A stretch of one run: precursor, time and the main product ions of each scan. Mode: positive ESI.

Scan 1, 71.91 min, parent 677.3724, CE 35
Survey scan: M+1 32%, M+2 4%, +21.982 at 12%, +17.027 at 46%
256.925 <10> 271.274 <12> 277.236 <10>
337.719 <6> 362.975 <6> 364.978 <9>
377.394 <6> 398.136 <8> 423.282 <15>
424.318 <9> 427.119 <17> 456.408 <8>
461.128 <13> 465.424 <6> 481.772 <6>
505.393 <9> 507.258 <20> 509.407 <12>
511.699 <6> 521.872 <10> 543.315 <9>
549.791 <10> 577.517 <16> 593.498 <6>
601.305 <14> 618.208 <8> 627.501 <8>
632.690 <8> 633.456 <27> 638.774 <13>
645.417 <25> 647.822 <9> 648.854 <8>
658.511 <22> 659.263 <100> 660.052 <37>

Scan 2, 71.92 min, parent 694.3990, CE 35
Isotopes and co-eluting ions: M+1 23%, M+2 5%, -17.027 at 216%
365.158 <16> 377.376 <19> 385.310 <19>
413.335 <33> 429.432 <25> 453.525 <15>
481.316 <53> 493.350 <16> 497.564 <49>
515.254 <26> 521.201 <24> 523.500 <14>
531.698 <24> 538.074 <14> 550.509 <33>
556.332 <16> 565.869 <14> 576.380 <30>
581.381 <31> 585.469 <18> 589.081 <13>
594.387 <23> 599.256 <24> 604.244 <34>
621.292 <14> 629.125 <22> 630.029 <24>
631.330 <13> 634.475 <16> 640.643 <35>
648.457 <25> 659.405 <20> 668.900 <18>
675.356 <44> 676.220 <100> 677.187 <83>

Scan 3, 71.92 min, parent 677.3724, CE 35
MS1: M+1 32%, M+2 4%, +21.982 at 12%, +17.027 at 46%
272.072 <26> 318.884 <17> 323.062 <12>
426.199 <22> 450.323 <15> 455.129 <17>
459.392 <12> 466.233 <18> 483.411 <12>
505.531 <11> 506.757 <21> 507.522 <27>
515.419 <18> 520.302 <33> 525.783 <13>
537.616 <11> 539.424 <26> 540.106 <17>
542.217 <14> 548.426 <19> 566.281 <13>
567.018 <19> 599.125 <11> 608.714 <16>
610.869 <16> 613.602 <14> 619.366 <26>
622.545 <16> 631.635 <27> 632.526 <16>
634.512 <15> 646.483 <10> 650.516 <56>
659.920 <37> 660.624 <100> 668.996 <71>

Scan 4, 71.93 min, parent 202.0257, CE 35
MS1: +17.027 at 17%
146.036 <3> 173.978 <100>

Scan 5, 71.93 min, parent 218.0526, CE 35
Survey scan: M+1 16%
117.071 <2> 173.034 <13> 174.079 <10>
189.028 <3> 190.036 <3> 201.994 <100>
202.995 <68>

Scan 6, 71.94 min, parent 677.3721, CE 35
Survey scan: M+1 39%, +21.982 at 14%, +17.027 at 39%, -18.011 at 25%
240.204 <10> 245.080 <10> 279.228 <10>
283.311 <24> 292.847 <19> 305.319 <26>
323.238 <13> 329.180 <7> 332.960 <10>
379.178 <7> 406.077 <8> 411.396 <8>
437.277 <11> 446.534 <9> 451.338 <8>
455.223 <9> 488.500 <8> 515.663 <11>
519.312 <13> 533.147 <14> 537.849 <11>
547.847 <13> 560.563 <11> 575.553 <9>
601.335 <11> 606.238 <18> 613.825 <11>
617.535 <13> 623.671 <15> 627.548 <15>
631.552 <15> 633.394 <11> 650.120 <8>
651.099 <8> 658.903 <100> 659.632 <39>

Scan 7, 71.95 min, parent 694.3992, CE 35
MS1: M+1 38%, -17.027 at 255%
295.225 <5> 330.405 <6> 346.186 <7>
349.110 <7> 353.284 <15> 363.287 <6>
369.384 <5> 381.173 <6> 382.445 <8>
385.209 <9> 386.251 <22> 435.490 <7>
441.045 <26> 448.294 <8> 453.416 <40>
454.533 <8> 459.439 <6> 481.274 <14>
482.466 <12> 505.359 <9> 513.816 <4>
521.209 <9> 533.142 <9> 543.983 <4>
549.157 <4> 550.656 <9> 556.500 <15>
571.702 <4> 576.482 <5> 577.504 <10>
586.360 <8> 636.262 <9> 647.579 <25>
649.554 <7> 675.522 <17> 676.309 <100>

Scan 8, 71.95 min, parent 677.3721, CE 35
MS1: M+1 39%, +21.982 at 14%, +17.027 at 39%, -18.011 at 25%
345.159 <16> 351.432 <27> 365.224 <10>
387.385 <10> 399.074 <12> 409.406 <13>
413.316 <16> 424.455 <22> 430.895 <14>
440.091 <12> 457.950 <12> 480.544 <10>
497.492 <15> 503.515 <16> 515.228 <11>
516.376 <31> 544.201 <14> 545.227 <11>
561.083 <26> 576.238 <12> 580.036 <15>
593.985 <15> 595.496 <14> 598.175 <15>
611.732 <18> 612.519 <17> 614.443 <10>
616.400 <18> 618.663 <24> 619.667 <22>
642.349 <26> 646.644 <11> 659.771 <54>
660.519 <100> 661.246 <13> 662.276 <13>

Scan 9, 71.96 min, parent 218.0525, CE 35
172.977 <11> 174.107 <14> 190.138 <4>
202.074 <82> 203.105 <100>

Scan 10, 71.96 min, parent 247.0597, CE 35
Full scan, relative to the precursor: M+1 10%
216.958 <3> 232.017 <100>

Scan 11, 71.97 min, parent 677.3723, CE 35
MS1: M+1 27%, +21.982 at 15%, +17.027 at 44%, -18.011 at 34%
232.036 <20> 270.988 <17> 340.353 <28>
395.257 <15> 423.156 <21> 433.149 <17>
453.355 <43> 461.072 <18> 478.075 <14>
505.335 <17> 506.450 <28> 508.364 <16>
515.502 <55> 522.277 <22> 547.458 <21>
551.095 <21> 563.330 <22> 573.263 <24>
581.524 <15> 586.368 <24> 615.019 <53>
618.637 <17> 619.668 <22> 621.463 <16>
622.873 <88> 630.692 <16> 631.369 <19>
632.816 <26> 641.861 <14> 643.410 <17>
645.509 <17> 658.812 <77> 659.566 <100>
660.922 <19> 662.239 <37> 667.842 <33>

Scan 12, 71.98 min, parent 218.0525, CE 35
162.117 <3> 172.998 <14> 174.029 <15>
189.174 <2> 190.094 <4> 202.004 <87>
202.993 <100>

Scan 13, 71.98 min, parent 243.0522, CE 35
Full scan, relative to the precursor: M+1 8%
76.985 <13> 81.076 <5> 91.017 <4>
94.956 <3> 107.075 <3> 109.047 <11>
119.077 <5> 123.100 <4> 131.063 <8>
133.053 <9> 145.124 <5> 147.125 <17>
148.111 <4> 159.103 <13> 161.175 <9>
163.036 <6> 164.863 <5> 169.091 <7>
172.173 <4> 173.207 <19> 183.206 <15>
184.963 <9> 187.047 <14> 187.979 <3>
197.142 <17> 198.141 <2> 199.080 <21>
200.178 <3> 201.961 <32> 207.123 <11>
215.220 <29> 216.178 <6> 222.012 <4>
224.183 <13> 225.187 <100> 228.124 <7>

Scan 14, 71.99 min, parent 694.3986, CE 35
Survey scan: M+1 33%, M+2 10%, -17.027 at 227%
223.003 <31> 350.307 <35> 377.715 <16>
385.043 <50> 453.354 <59> 454.359 <45>
461.539 <51> 478.386 <34> 481.484 <32>
482.365 <21> 494.188 <18> 521.426 <24>
525.761 <18> 540.752 <28> 545.436 <35>
549.917 <21> 563.306 <62> 576.463 <54>
585.388 <26> 587.618 <19> 609.724 <19>
625.534 <34> 648.563 <23> 650.682 <16>
652.475 <38> 656.228 <21> 658.205 <38>
659.231 <20> 662.477 <23> 664.192 <71>
665.678 <31> 672.232 <24> 675.678 <70>
676.383 <100> 677.286 <25> 679.039 <31>

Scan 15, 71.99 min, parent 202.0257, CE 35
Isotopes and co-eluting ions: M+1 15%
145.987 <5> 173.991 <100>

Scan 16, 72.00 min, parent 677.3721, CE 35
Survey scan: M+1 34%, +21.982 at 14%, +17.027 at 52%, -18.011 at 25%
223.228 <10> 259.096 <12> 333.243 <10>
351.419 <12> 371.409 <10> 413.106 <10>
423.234 <33> 433.384 <31> 448.445 <10>
474.119 <10> 488.474 <14> 491.590 <15>
497.263 <12> 513.322 <19> 535.663 <15>
548.086 <10> 553.516 <30> 567.593 <16>
571.152 <11> 576.306 <13> 585.605 <42>
596.646 <26> 601.390 <16> 619.227 <13>
627.203 <12> 629.349 <16> 630.969 <20>
634.541 <10> 640.893 <41> 646.289 <13>
654.006 <31> 658.712 <100> 659.527 <69>
665.988 <30> 668.317 <10> 670.293 <36>

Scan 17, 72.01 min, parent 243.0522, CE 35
77.084 <7> 95.125 <3> 98.957 <3>
106.894 <2> 119.060 <3> 137.090 <2>
143.138 <3> 144.948 <11> 147.023 <10>
150.055 <2> 161.199 <16> 164.905 <2>
169.055 <9> 172.176 <10> 173.131 <11>
175.019 <3> 185.173 <5> 187.116 <7>
197.044 <30> 199.146 <8> 200.238 <3>
201.142 <21> 202.043 <28> 207.127 <10>
213.257 <9> 214.229 <13> 215.138 <20>
215.916 <3> 219.955 <3> 225.090 <100>
228.172 <6> 230.876 <4> 236.245 <6>

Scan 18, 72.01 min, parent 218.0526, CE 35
173.026 <8> 174.095 <14> 190.116 <5>
202.091 <71> 202.999 <100>

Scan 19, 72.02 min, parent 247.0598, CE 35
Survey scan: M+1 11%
217.085 <3> 232.039 <100>

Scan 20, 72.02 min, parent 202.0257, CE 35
146.030 <3> 174.013 <100>

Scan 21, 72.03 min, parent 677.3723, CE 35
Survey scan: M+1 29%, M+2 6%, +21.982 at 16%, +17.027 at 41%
249.200 <11> 271.007 <6> 323.212 <5>
333.360 <9> 334.252 <5> 349.313 <6>
361.940 <5> 367.138 <5> 373.203 <6>
381.184 <6> 383.104 <13> 423.274 <11>
431.119 <6> 435.321 <8> 451.146 <5>
459.346 <5> 505.482 <7> 509.556 <6>
515.266 <11> 522.512 <8> 545.882 <6>
564.518 <5> 585.116 <12> 589.632 <10>
606.080 <7> 609.788 <7> 619.443 <9>
623.362 <5> 628.993 <21> 630.989 <5>
641.357 <6> 645.057 <20> 653.868 <8>
659.471 <100> 660.474 <6> 670.601 <8>

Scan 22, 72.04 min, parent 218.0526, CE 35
162.093 <2> 173.113 <7> 174.133 <14>
190.079 <4> 201.992 <48> 202.994 <100>

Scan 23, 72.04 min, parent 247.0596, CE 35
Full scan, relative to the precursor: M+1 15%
217.003 <3> 232.004 <100>

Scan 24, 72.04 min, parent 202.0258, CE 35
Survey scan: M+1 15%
146.039 <3> 174.017 <100>

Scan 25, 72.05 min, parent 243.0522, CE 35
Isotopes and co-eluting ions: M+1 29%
76.995 <4> 79.072 <4> 85.121 <5>
95.107 <3> 101.957 <3> 117.017 <2>
131.075 <4> 134.961 <5> 140.997 <3>
142.834 <4> 145.106 <6> 147.021 <4>
148.979 <9> 151.144 <4> 155.012 <4>
161.205 <5> 165.088 <7> 172.209 <8>
173.167 <7> 176.978 <3> 185.116 <5>
187.029 <16> 187.961 <5> 194.787 <2>
197.103 <11> 199.036 <10> 200.139 <5>
201.006 <15> 202.036 <27> 208.912 <3>
213.057 <4> 215.055 <22> 220.038 <4>
225.120 <100> 230.166 <4> 236.077 <7>

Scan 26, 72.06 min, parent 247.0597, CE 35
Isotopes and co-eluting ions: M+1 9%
217.009 <3> 231.978 <100>

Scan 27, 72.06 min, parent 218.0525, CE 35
173.036 <13> 174.092 <11> 189.000 <2>
190.079 <4> 201.997 <100> 203.027 <71>

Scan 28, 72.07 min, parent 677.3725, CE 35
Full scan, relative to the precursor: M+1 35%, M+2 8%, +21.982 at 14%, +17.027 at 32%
246.039 <17> 361.402 <19> 362.669 <12>
395.279 <24> 399.332 <10> 423.190 <24>
424.164 <19> 427.366 <12> 463.127 <10>
487.079 <20> 492.271 <9> 505.429 <12>
513.047 <14> 515.283 <20> 539.295 <15>
555.622 <19> 575.119 <20> 587.273 <28>
591.511 <25> 592.164 <11> 594.641 <12>
597.143 <13> 603.488 <10> 613.423 <27>
615.392 <31> 616.342 <15> 627.392 <12>
633.485 <11> 634.149 <15> 638.417 <9>
641.395 <9> 645.405 <28> 647.306 <13>
659.202 <100> 660.005 <26> 667.907 <19>

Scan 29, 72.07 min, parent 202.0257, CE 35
145.917 <4> 173.956 <100>

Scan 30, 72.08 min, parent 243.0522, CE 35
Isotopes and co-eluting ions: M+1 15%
76.989 <10> 95.079 <5> 121.135 <11>
122.958 <9> 126.971 <2> 131.071 <2>
143.010 <12> 145.154 <9> 147.011 <6>
149.029 <4> 159.079 <14> 168.185 <7>
172.048 <4> 173.036 <17> 175.078 <10>
179.071 <3> 182.866 <14> 185.010 <2>
187.225 <12> 197.114 <13> 198.160 <4>
199.145 <6> 200.004 <4> 201.099 <23>
202.039 <44> 207.139 <13> 211.148 <6>
213.076 <4> 215.101 <41> 222.162 <10>
225.175 <100> 226.222 <10> 228.171 <13>
229.156 <4> 235.824 <8> 239.997 <5>

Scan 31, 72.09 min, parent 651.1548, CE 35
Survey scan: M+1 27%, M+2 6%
271.072 <100> 403.194 <3> 433.199 <6>
475.136 <3> 519.225 <55> 565.282 <4>
632.246 <2> 633.162 <4>

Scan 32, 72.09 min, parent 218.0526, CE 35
172.993 <14> 174.030 <6> 189.055 <3>
201.990 <100> 203.010 <41>

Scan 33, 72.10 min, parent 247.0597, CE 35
217.000 <3> 232.007 <100>

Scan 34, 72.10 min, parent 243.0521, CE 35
76.969 <6> 82.995 <3> 118.063 <3>
118.916 <4> 131.018 <5> 133.102 <3>
141.106 <3> 142.959 <5> 145.126 <6>
147.027 <5> 158.997 <11> 161.074 <12>
163.101 <3> 165.062 <3> 169.054 <4>
172.213 <4> 173.110 <22> 182.906 <10>
183.962 <4> 185.154 <4> 187.057 <9>
197.108 <22> 199.124 <10> 200.981 <25>
201.973 <18> 207.052 <9> 213.194 <3>
214.055 <11> 215.145 <16> 219.952 <5>
223.032 <9> 225.113 <100> 228.198 <11>
234.290 <10> 235.996 <7> 241.056 <3>

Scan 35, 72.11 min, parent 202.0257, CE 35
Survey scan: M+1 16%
145.928 <5> 174.003 <100>

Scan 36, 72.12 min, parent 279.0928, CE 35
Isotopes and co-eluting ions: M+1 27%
201.020 <100> 202.124 <5> 219.109 <9>
235.081 <2> 261.166 <2>

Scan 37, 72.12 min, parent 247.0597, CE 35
216.956 <4> 231.968 <100>

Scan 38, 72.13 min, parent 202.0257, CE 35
146.050 <3> 173.966 <100>

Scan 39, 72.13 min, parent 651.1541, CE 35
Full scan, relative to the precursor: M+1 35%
271.097 <100> 403.224 <2> 433.215 <5>
475.216 <2> 519.156 <57> 565.041 <5>
632.307 <3> 633.394 <6>

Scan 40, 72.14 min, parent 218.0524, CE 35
105.024 <2> 122.110 <3> 162.099 <2>
172.994 <16> 174.054 <14> 189.125 <3>
190.120 <4> 202.021 <100> 203.006 <97>

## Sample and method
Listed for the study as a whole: Petroselinum crispum, blank sample
Instrument: LTQ-FT (Thermo Fisher Scientific)
Sample: cultivar: Paramount; treatment: cultivation shelf grown; tissue: shoot; organism: Petroselinum crispum
Title: LC-MS analysis of parsley
Repository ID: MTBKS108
